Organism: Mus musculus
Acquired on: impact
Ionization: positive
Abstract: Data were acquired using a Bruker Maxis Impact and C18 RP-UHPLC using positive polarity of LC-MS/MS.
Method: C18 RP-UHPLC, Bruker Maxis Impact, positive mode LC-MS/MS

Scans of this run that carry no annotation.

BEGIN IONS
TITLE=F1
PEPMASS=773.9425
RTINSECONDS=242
126.0217 370
337.2516 207
338.2548 68
355.2620 139
462.2657 539
463.2696 152
480.2767 999
481.2791 310
482.2772 78
498.2881 108
END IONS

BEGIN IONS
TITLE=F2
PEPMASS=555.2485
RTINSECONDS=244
120.0806 417
169.1322 480
183.1484 687
188.0706 590
209.0920 409
211.1441 599
213.1585 442
552.2302 999
553.2320 578
555.2444 471
END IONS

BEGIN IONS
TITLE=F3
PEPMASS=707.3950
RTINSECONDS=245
120.0811 116
207.1122 556
215.1374 103
235.1070 532
236.1095 113
243.1324 101
364.1494 999
365.1523 253
477.2332 325
478.2398 110
END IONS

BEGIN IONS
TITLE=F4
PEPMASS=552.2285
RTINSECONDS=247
86.0963 61
110.0701 31
120.0797 49
129.1028 44
187.1061 52
227.1757 26
229.1556 29
534.2162 45
536.2552 34
552.2280 999
END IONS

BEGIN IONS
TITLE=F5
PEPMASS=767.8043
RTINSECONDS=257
104.0527 367
200.1015 195
219.0801 259
235.1068 248
247.0721 371
362.1007 999
452.1638 243
481.1710 238
567.1904 335
680.2650 211
END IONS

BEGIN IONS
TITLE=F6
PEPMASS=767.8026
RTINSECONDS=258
104.0520 349
120.0807 314
235.1048 220
247.0731 381
351.1151 220
362.1004 999
481.1708 241
567.1892 352
680.2722 230
767.8059 243
END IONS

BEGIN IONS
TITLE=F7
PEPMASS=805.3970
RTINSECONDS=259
120.0803 999
187.1072 747
215.1014 909
233.1643 291
261.1588 190
362.1702 769
363.1743 142
425.2144 149
554.2569 157
717.3190 270
END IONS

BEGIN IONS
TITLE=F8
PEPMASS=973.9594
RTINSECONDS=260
86.0965 378
217.1358 471
245.1308 464
245.1856 666
345.1023 509
458.1877 456
729.3076 999
729.8085 655
785.8480 582
786.3484 409
END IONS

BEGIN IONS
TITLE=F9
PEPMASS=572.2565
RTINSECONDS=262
462.2674 163
516.1851 228
517.1951 73
534.1982 154
535.2017 74
536.2306 50
552.2067 97
554.2417 173
570.2129 80
572.2554 999
END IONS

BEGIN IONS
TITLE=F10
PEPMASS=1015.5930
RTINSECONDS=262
337.2520 164
462.2661 999
463.2692 284
464.2737 121
480.2762 569
481.2805 189
482.2806 52
498.2870 277
499.2914 78
516.2977 106
END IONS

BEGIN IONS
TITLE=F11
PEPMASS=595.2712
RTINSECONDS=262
536.2297 30
554.2468 146
555.2474 53
572.2554 999
573.2595 253
574.2579 82
575.2545 24
END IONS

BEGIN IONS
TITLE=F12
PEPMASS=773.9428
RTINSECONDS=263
126.0212 39
319.2408 51
337.2512 223
338.2552 70
462.2662 999
463.2696 271
464.2672 85
480.2765 299
481.2791 88
498.2881 126
END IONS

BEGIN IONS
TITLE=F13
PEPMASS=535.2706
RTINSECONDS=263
148.0038 729
337.2521 495
395.2534 220
413.2661 247
462.2663 999
463.2700 337
484.2485 413
500.2131 173
502.2598 254
520.2666 211
END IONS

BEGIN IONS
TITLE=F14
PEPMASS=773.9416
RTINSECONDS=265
208.0659 49
319.2406 60
337.2524 287
338.2545 58
462.2678 999
463.2705 262
464.2700 112
480.2789 203
498.2885 91
554.2477 66
END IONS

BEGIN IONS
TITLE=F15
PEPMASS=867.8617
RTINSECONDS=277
173.1283 999
174.1306 136
201.1226 520
362.1009 177
452.1642 107
567.1843 110
680.2723 94
767.7987 79
827.3430 100
867.8621 119
END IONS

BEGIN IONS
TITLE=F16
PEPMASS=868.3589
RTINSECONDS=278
104.0533 111
173.1276 999
201.1229 546
362.0964 166
567.1908 194
751.3864 129
751.8964 112
767.8026 142
827.3449 123
868.3644 110
END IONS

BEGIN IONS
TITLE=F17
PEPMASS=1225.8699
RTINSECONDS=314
355.2625 576
356.2657 138
373.2731 999
374.2764 260
375.2793 36
391.2840 69
799.5700 70
800.5745 35
817.5815 213
818.5847 111
END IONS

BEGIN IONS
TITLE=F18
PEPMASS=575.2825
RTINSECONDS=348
151.0758 22
199.0222 41
399.1912 21
399.2492 999
400.2523 249
401.2500 28
437.1943 32
575.2796 230
END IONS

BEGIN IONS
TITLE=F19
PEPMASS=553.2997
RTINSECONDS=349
151.0743 999
152.0776 124
175.0744 184
191.1052 251
217.0853 182
247.0954 84
291.0853 65
359.2572 216
360.2589 65
442.2684 100
END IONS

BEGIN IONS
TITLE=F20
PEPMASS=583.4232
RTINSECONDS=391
293.1795 114
311.1896 646
312.1928 112
329.1990 999
330.2016 173
331.2044 25
347.2099 524
348.2151 111
558.0150 31
583.4244 211
END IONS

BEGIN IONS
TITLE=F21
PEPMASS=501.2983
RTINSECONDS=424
195.0026 122
308.9444 116
341.3032 408
342.3029 91
381.2945 79
443.2500 164
461.2632 999
462.2669 187
477.2292 102
495.2387 120
END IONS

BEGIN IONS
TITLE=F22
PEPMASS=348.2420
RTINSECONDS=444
112.0282 146
131.0009 186
149.0119 272
167.0220 137
223.0478 129
293.1779 188
311.1883 999
312.1931 194
329.1997 783
330.2021 109
END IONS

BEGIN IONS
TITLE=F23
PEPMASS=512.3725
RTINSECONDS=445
149.0112 141
193.1166 146
223.0478 204
230.1343 476
293.1779 136
311.1889 689
312.1933 121
329.1992 515
348.2411 999
348.7429 442
END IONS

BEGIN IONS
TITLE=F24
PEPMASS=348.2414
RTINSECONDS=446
112.0291 75
131.0014 242
149.0112 264
167.0215 177
223.0477 136
293.1781 171
311.1894 999
312.1946 120
329.1991 680
330.2034 85
END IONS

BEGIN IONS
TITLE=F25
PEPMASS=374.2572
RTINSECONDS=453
112.0286 120
131.0006 388
149.0120 402
167.0223 225
206.1212 77
223.0484 95
319.1943 195
337.2053 999
338.2074 147
355.2142 150
END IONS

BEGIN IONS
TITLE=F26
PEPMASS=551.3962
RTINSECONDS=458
149.0115 181
197.1192 315
206.1245 340
243.1429 142
319.1936 131
337.2046 685
338.2080 150
374.2572 999
374.7589 543
375.2605 150
END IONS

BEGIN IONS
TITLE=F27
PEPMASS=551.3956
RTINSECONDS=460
149.0112 221
197.1190 282
206.1236 318
243.1431 158
319.1937 149
337.2048 742
338.2076 164
374.2576 999
374.7589 508
375.2615 140
END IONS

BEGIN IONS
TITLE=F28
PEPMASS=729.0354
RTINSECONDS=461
197.1195 34
206.1241 39
243.1416 27
337.2040 47
374.2571 315
374.7596 130
375.2604 48
377.2653 999
378.2692 179
END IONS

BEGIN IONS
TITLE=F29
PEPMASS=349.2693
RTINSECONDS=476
112.0264 140
131.0009 274
149.0124 317
167.0218 204
223.0466 269
295.1937 156
313.2051 560
331.2137 999
332.2177 236
333.2223 74
END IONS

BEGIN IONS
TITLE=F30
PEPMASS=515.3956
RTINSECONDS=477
112.0283 196
223.0491 306
231.1419 573
240.1472 205
313.2052 203
331.2152 548
350.2586 999
350.7588 470
387.2419 283
405.2519 187
END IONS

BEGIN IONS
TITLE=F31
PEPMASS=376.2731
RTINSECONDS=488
112.0279 102
131.0011 138
149.0104 224
167.0228 147
223.0504 118
244.1506 89
321.2103 168
339.2199 999
340.2216 226
357.2313 448
END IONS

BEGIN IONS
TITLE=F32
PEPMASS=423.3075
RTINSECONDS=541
131.0000 103
148.9613 121
158.9927 143
167.0338 145
174.9895 281
189.0041 183
199.0322 102
203.0220 91
395.2332 97
423.3079 999
END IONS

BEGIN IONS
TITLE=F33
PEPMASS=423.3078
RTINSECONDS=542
148.9635 67
157.0142 99
174.9904 171
177.0050 124
185.0047 76
189.0040 280
203.0199 57
395.2280 59
421.2354 57
423.3076 999
END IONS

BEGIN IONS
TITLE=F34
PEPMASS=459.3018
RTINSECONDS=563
147.1153 87
159.0200 42
235.0512 699
236.0502 109
291.1149 809
292.1146 171
347.1764 999
348.1797 181
403.2412 89
457.3489 35
END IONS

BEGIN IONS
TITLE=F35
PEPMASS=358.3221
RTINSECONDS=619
133.9777 56
161.0960 53
189.1284 46
203.1439 106
205.1606 69
217.1584 65
219.1742 999
220.1770 86
273.2180 127
343.2962 71
END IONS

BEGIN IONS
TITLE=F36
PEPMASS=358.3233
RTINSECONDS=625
161.0959 31
189.1263 32
203.1434 124
205.1573 36
217.1578 59
219.1740 999
220.1774 159
273.2204 200
343.2997 176
344.3020 28
END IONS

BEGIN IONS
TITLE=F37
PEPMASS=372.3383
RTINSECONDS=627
177.1264 35
217.1581 219
218.1535 36
233.1899 999
234.1913 155
END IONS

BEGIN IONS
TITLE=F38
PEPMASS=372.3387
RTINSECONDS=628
217.1582 235
219.1739 47
233.1893 999
234.1918 215
287.2346 39
END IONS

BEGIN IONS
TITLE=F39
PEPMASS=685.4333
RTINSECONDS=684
190.9022 20
685.4355 999
END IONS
